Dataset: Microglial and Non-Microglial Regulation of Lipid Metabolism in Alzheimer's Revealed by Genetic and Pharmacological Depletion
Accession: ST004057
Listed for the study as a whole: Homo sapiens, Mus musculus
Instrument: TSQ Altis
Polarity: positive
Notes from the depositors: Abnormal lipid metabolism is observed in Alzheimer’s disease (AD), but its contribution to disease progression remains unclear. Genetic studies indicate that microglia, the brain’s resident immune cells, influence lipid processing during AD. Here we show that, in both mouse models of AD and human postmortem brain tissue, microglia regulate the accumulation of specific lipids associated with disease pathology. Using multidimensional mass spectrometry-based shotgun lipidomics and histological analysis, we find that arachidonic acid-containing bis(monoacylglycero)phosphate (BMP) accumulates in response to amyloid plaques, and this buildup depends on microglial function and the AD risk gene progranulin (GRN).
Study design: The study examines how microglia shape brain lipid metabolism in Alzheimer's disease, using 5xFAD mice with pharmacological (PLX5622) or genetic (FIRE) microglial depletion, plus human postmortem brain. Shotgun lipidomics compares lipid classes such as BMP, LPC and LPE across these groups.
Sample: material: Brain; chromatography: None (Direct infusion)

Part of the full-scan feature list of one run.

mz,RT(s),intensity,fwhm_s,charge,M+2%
710.5,326,4.6e5,69,-,-
913.8,326,4.0e5,8,1,-
724.9,326,3.5e5,6,-,-
830.7,327,3.9e5,18,1,-
912.0,327,3.6e5,22,-,-
708.5,329,3.7e5,18,-,-
916.6,331,3.4e5,306,-,-
730.6,332,4.2e5,17,-,-
858.3,334,3.9e5,3,-,-
773.5,335,4.3e5,29,-,-
803.8,335,4.1e5,9,-,-
622.3,335,3.5e5,8,-,-
621.1,335,3.2e5,17,-,-
686.7,335,3.2e5,10,-,-
898.6,335,3.0e5,8,-,-
636.3,335,6.0e5,26,-,-
746.0,335,3.1e5,8,-,-
877.9,336,3.5e5,5,1,-
899.6,336,3.2e5,32,-,-
911.5,336,3.1e5,12,-,-
605.5,336,3.0e5,24,-,-
674.2,337,4.0e5,26,-,-
996.5,337,3.2e5,94,1,-
845.5,339,3.3e5,30,-,-
871.6,339,3.2e5,15,-,-
820.5,340,6.2e5,327,-,-
862.5,340,3.3e5,63,-,-
635.0,340,3.1e5,12,-,-
650.9,341,5.5e5,6,-,-
914.6,341,3.6e5,26,-,-
730.9,342,3.8e5,8,-,-
844.6,342,3.5e5,38,-,-
621.5,342,3.2e5,47,-,-
805.6,343,9.0e5,8,-,-
713.4,343,3.3e5,47,-,-
709.5,343,3.1e5,293,-,-
688.6,343,3.2e5,29,-,-
744.5,344,3.4e5,33,-,-
896.6,345,3.7e5,34,1,-
834.2,346,4.5e5,9,-,-
664.9,347,3.3e5,9,-,-
667.3,347,3.1e5,37,-,-
640.6,347,4.1e5,47,-,-
641.5,347,3.5e5,25,-,-
716.9,347,3.2e5,6,-,-
908.4,348,4.4e5,7,-,-
735.5,349,6.7e5,307,-,-
883.2,349,4.0e5,9,1,-
897.7,349,3.0e5,24,-,-
669.2,350,5.9e5,6,-,-
829.5,350,3.9e5,51,-,-
661.2,350,3.2e5,31,-,-
708.4,351,3.7e5,28,-,-
951.5,351,3.6e5,336,-,-
749.2,351,3.3e5,10,-,-
726.8,352,3.8e5,8,1,-
902.6,352,3.3e5,53,-,-
936.4,353,4.0e5,4,-,-
703.2,353,3.3e5,8,-,-
746.5,356,5.1e5,47,-,-
657.5,356,3.7e5,19,-,-
940.5,356,3.6e5,91,-,-
658.5,356,3.5e5,6,-,-
637.7,356,3.4e5,23,-,-
883.6,356,3.4e5,304,-,-
918.5,356,3.1e5,34,-,-
761.7,357,3.9e5,4,-,-
824.8,357,3.1e5,7,-,-
803.6,358,4.9e5,319,-,-
605.0,358,3.5e5,30,-,-
707.6,358,3.3e5,22,-,-
748.1,358,3.3e5,9,-,-
708.7,359,3.0e5,10,-,-
634.0,360,3.1e5,25,-,-
631.6,360,3.9e5,22,-,-
647.2,360,3.4e5,11,-,-
843.0,360,3.1e5,5,-,-
730.8,361,4.5e5,7,-,-
635.9,362,4.1e5,17,-,-
745.7,362,3.6e5,22,-,-
650.4,362,3.2e5,40,-,-
748.8,362,3.2e5,13,-,-
654.8,363,4.1e5,5,-,-
846.3,363,3.3e5,14,-,-
649.3,363,3.1e5,22,-,-
864.6,363,3.1e5,18,-,-
879.0,364,3.1e5,4,-,-
894.7,364,3.1e5,17,-,-
641.3,364,3.1e5,20,-,-
967.5,364,3.5e5,18,-,-
747.4,365,5.3e5,17,-,-
900.4,365,3.6e5,25,-,-
838.2,365,3.5e5,3,-,-
829.1,365,3.4e5,8,-,-
749.7,365,3.4e5,14,-,-
876.4,365,3.1e5,17,-,-
972.4,366,3.1e5,7,-,-
749.3,367,4.5e5,8,-,-
746.6,367,4.4e5,11,-,-
803.0,367,3.9e5,5,-,-
